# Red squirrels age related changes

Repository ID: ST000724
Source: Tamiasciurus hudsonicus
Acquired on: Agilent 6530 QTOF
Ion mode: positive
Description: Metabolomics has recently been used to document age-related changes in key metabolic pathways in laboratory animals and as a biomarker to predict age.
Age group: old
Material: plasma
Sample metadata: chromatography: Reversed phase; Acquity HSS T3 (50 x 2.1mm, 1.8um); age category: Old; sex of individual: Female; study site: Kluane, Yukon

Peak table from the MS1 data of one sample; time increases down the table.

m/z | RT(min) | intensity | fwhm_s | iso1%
407.275 | 21.97 | 3.9e3 | 3 | 42
345.239 | 21.98 | 9.9e3 | 10 | -
317.213 | 21.98 | 7.0e3 | 9 | -
395.273 | 21.98 | 5.8e3 | 5 | -
475.302 | 21.98 | 4.1e3 | 4 | -
355.220 | 21.98 | 4.1e3 | 3 | -
473.288 | 21.99 | 1.1e4 | 4 | -
643.415 | 21.99 | 7.7e3 | 7 | 50
476.307 | 21.99 | 6.4e3 | 3 | -
884.525 | 21.99 | 5.8e3 | 37 | -
433.297 | 21.99 | 5.3e3 | 9 | -
882.512 | 22.00 | 7.6e3 | 16 | 56
500.376 | 22.00 | 5.6e3 | 3 | -
892.559 | 22.00 | 4.9e3 | 3 | 63
423.353 | 22.00 | 4.6e3 | 3 | -
600.289 | 22.00 | 4.1e3 | 3 | -
306.249 | 22.00 | 3.9e3 | 7 | -
427.764 | 22.01 | 5.9e3 | 4 | 63
876.553 | 22.01 | 5.9e3 | 13 | -
992.613 | 22.01 | 5.4e3 | 3 | 57
219.174 | 22.01 | 5.3e3 | 5 | -
270.279 | 22.01 | 4.8e3 | 3 | -
976.622 | 22.01 | 4.5e3 | 4 | 69
539.314 | 22.01 | 2.2e4 | 3 | 56
288.634 | 22.01 | 1.4e4 | 4 | -
329.245 | 22.01 | 1.3e4 | 3 | 26
287.633 | 22.01 | 9.7e3 | 3 | -
548.305 | 22.01 | 7.6e3 | 2 | 46
798.977 | 22.01 | 7.0e3 | 2 | 54
289.632 | 22.01 | 6.5e3 | 4 | -
801.985 | 22.01 | 6.3e3 | 2 | 113
604.298 | 22.01 | 5.2e3 | 3 | -
184.074 | 22.01 | 4.9e3 | 4 | -
558.300 | 22.01 | 4.0e3 | 3 | -
327.231 | 22.02 | 2.6e4 | 5 | 20
860.528 | 22.02 | 6.5e3 | 16 | 55
357.210 | 22.02 | 4.3e3 | 4 | -
698.417 | 22.02 | 4.2e3 | 5 | 86
659.427 | 22.03 | 1.2e4 | 3 | 52
637.439 | 22.03 | 5.7e3 | 3 | -
